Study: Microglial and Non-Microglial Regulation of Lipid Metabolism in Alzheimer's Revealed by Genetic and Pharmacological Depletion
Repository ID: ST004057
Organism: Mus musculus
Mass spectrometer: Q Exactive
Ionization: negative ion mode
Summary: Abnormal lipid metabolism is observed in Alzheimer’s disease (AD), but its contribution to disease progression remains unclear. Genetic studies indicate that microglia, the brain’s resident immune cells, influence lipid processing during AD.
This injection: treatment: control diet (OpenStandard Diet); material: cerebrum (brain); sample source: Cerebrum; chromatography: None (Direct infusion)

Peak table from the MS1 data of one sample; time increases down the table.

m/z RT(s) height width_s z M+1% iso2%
760.985 187 2.9e4 7 2 113 -
723.454 187 2.9e4 4 - - -
905.618 187 2.6e4 12 - - -
623.955 187 2.5e4 8 - - -
800.541 187 2.3e4 4 - - -
902.951 187 2.3e4 5 - - -
735.475 187 2.0e4 4 - - -
652.448 187 1.9e4 5 - - -
737.491 188 3.6e4 5 - - -
688.480 188 3.5e4 11 - - -
812.396 188 3.2e4 6 - - -
863.562 188 3.0e4 4 - - -
797.545 188 2.8e4 11 - - -
592.404 188 2.7e4 17 - - -
988.927 188 2.6e4 18 - - -
603.249 188 2.5e4 26 - - -
980.934 188 2.2e4 6 - - -
982.841 188 2.2e4 8 - - -
753.901 188 1.9e4 8 - - -
786.562 188 3.6e4 7 - - -
806.545 188 3.5e4 5 - - -
907.634 188 3.1e4 9 - - -
812.537 188 2.8e4 4 - - -
724.985 188 2.8e4 7 - - -
634.335 188 2.7e4 15 - - -
896.978 188 2.7e4 12 - - -
802.513 188 2.6e4 5 - - -
681.441 188 2.4e4 5 - - -
675.443 188 2.4e4 5 - - -
781.951 188 2.3e4 9 - - -
995.382 188 2.2e4 4 - - -
738.943 188 2.1e4 3 - - -
817.532 188 2.1e4 6 - - -
976.781 189 2.3e4 3 - - -
912.390 189 2.3e4 8 - - -
569.440 189 2.1e4 7 - - -
600.427 189 3.6e4 4 - - -
570.951 189 3.5e4 5 - - -
918.945 192 3.0e4 4 - - -
587.969 192 2.8e4 42 - - -
611.908 192 2.0e4 4 - - -
917.420 192 3.3e4 25 - - -
775.437 192 3.2e4 28 - - -
829.398 192 3.2e4 6 - - -
703.904 192 3.1e4 8 - - -
612.914 192 3.0e4 6 - - -
622.955 192 2.8e4 11 - - -
803.897 192 2.5e4 6 - - -
805.519 192 2.4e4 3 - - -
744.897 192 2.4e4 8 - - -
601.320 192 1.9e4 3 - - -
801.935 192 1.9e4 10 - - -
902.931 193 2.5e4 15 - - -
665.349 193 2.4e4 7 - - -
736.900 193 2.0e4 5 - - -
620.960 193 1.9e4 7 - - -
827.940 193 1.7e4 5 - - -
736.438 193 1.5e4 3 - - -
786.928 194 2.5e4 28 - - -
984.823 194 2.0e4 6 - - -
761.491 194 3.0e4 3 - - -
919.940 194 2.8e4 18 - - -
553.967 194 2.6e4 9 - - -
871.947 194 2.4e4 4 - - -
668.945 194 2.3e4 3 - - -
860.893 194 2.1e4 5 - - -
995.382 194 2.0e4 9 - - -
748.520 195 4.0e4 9 - - -
819.946 195 3.1e4 14 - - -
872.922 195 2.7e4 9 - - -
572.959 195 2.2e4 8 - - -
958.421 195 2.2e4 6 - - -
980.935 195 2.0e4 3 - - -
867.424 195 1.7e4 7 - - -
727.507 195 2.1e4 5 - - -
838.936 195 2.1e4 11 - - -
765.307 196 2.8e4 5 - - -
792.432 196 3.9e4 11 - - -
721.519 196 3.0e4 25 - - -
694.355 196 2.4e4 4 - - -
927.933 196 2.2e4 11 - - -
835.623 196 2.1e4 5 - - -
764.521 196 2.0e4 4 - - -
755.942 197 2.8e4 29 - - -
729.404 197 2.8e4 11 - - -
749.492 197 2.7e4 4 - - -
740.382 197 2.0e4 5 - - -
968.423 197 1.7e4 4 - - -
761.492 198 3.2e4 3 - - -
892.531 198 2.1e4 6 - - -
945.386 198 1.6e4 5 - - -
935.942 198 1.7e4 4 - - -
724.483 199 2.6e4 3 - - -
736.949 199 2.5e4 14 - - -
845.643 199 1.9e4 7 - - -
694.954 199 1.7e4 4 - - -
687.963 199 1.5e4 3 - - -
720.953 199 2.4e4 9 - - -
601.970 200 1.6e4 4 - - -
552.973 201 2.1e4 5 - - -
652.965 201 2.1e4 8 - - -
749.992 201 1.9e4 2 - - -
784.949 201 1.4e4 4 - - -
570.963 201 2.2e4 3 - - -
620.959 201 1.8e4 3 - - -
721.941 203 1.5e4 6 - - -
860.635 204 2.8e4 15 - - -
639.297 204 1.9e4 6 - - -
748.521 205 3.0e4 15 - - -
918.427 205 2.9e4 19 - - -
988.927 205 2.8e4 7 - - -
845.896 205 2.8e4 12 - - -
764.521 205 2.8e4 17 - - -
872.921 205 2.7e4 12 - - -
665.349 205 2.5e4 22 - - -
688.480 205 2.2e4 21 - - -
910.549 205 2.0e4 5 - - -
694.356 205 2.0e4 7 - - -
967.417 205 2.0e4 6 - - -
871.948 205 2.0e4 7 - - -
746.946 205 2.0e4 3 - - -
581.379 205 1.8e4 4 - - -
666.342 205 1.8e4 5 - - -
886.938 205 1.6e4 6 - - -
942.805 205 2.1e4 8 - - -
919.835 205 1.7e4 5 - - -
736.484 206 2.0e4 17 - - -
586.972 206 1.5e4 5 - - -
825.432 206 3.5e4 10 - - -
784.547 206 3.3e4 9 - - -
724.483 206 2.8e4 5 - - -
628.369 206 2.8e4 6 - - -
927.933 206 2.7e4 7 - - -
749.492 206 2.7e4 20 2 96 -
927.884 206 2.6e4 14 - - -
679.408 206 2.5e4 11 - - -
779.401 206 2.4e4 12 - - -
953.941 206 2.4e4 23 - - -
912.390 206 2.3e4 12 - - -
877.890 206 2.3e4 16 - - -
766.928 206 2.2e4 6 - - -
982.841 206 2.2e4 6 - - -
833.551 206 2.2e4 5 - - -
586.494 206 2.2e4 6 - - -
761.513 206 2.1e4 9 - - -
570.951 206 2.1e4 11 - - -
949.915 206 2.0e4 6 - - -
753.901 206 2.0e4 12 - - -
601.320 206 1.7e4 5 - - -
786.562 207 2.3e4 4 - - -
562.917 207 2.1e4 18 - - -
707.938 207 1.9e4 4 - - -
958.421 208 2.1e4 8 - - -
751.000 208 1.9e4 9 - - -
577.955 209 3.0e4 16 - - -
694.954 209 2.2e4 5 - - -
879.603 209 1.9e4 19 - - -
835.623 209 1.9e4 3 - - -
823.578 209 1.8e4 5 - - -
734.435 209 2.7e4 5 - - -
606.944 209 1.9e4 8 - - -
570.963 209 1.8e4 10 - - -
723.949 209 1.5e4 5 - - -
703.904 211 2.2e4 4 - - -
750.497 211 2.3e4 8 - - -
620.960 211 1.9e4 12 - - -
742.439 212 2.3e4 4 - - -
812.396 212 2.2e4 26 - - -
868.560 212 1.5e4 3 - - -
761.490 212 1.3e4 6 - - -
860.894 213 1.4e4 5 - - -
987.917 214 1.8e4 6 - - -
785.438 215 3.0e4 20 - - -
744.898 215 1.9e4 4 - - -
742.536 215 1.8e4 4 - - -
604.965 215 1.8e4 10 - - -
611.283 215 1.5e4 4 - - -
886.887 215 1.5e4 5 - - -
584.962 215 2.4e4 10 - - -
917.420 215 1.4e4 5 - - -
912.390 216 1.6e4 3 - - -
724.448 216 1.5e4 5 - - -
652.966 218 2.7e4 10 - - -
784.950 218 2.5e4 14 - - -
575.281 218 2.3e4 17 - - -
907.634 218 1.6e4 4 - - -
766.568 219 1.3e4 4 - - -
797.545 219 2.4e4 14 - - -
835.623 219 1.8e4 5 - - -
988.927 220 1.5e4 3 - - -
980.934 220 2.2e4 8 - - -
592.450 220 2.2e4 8 - - -
904.927 220 2.1e4 3 - - -
779.401 220 1.9e4 3 - - -
919.835 220 1.5e4 5 - - -
742.441 221 3.3e4 7 - - -
737.994 221 3.3e4 11 1 65 -
628.369 221 2.7e4 5 - - -
943.926 221 2.4e4 16 - - -
734.435 221 2.3e4 8 - - -
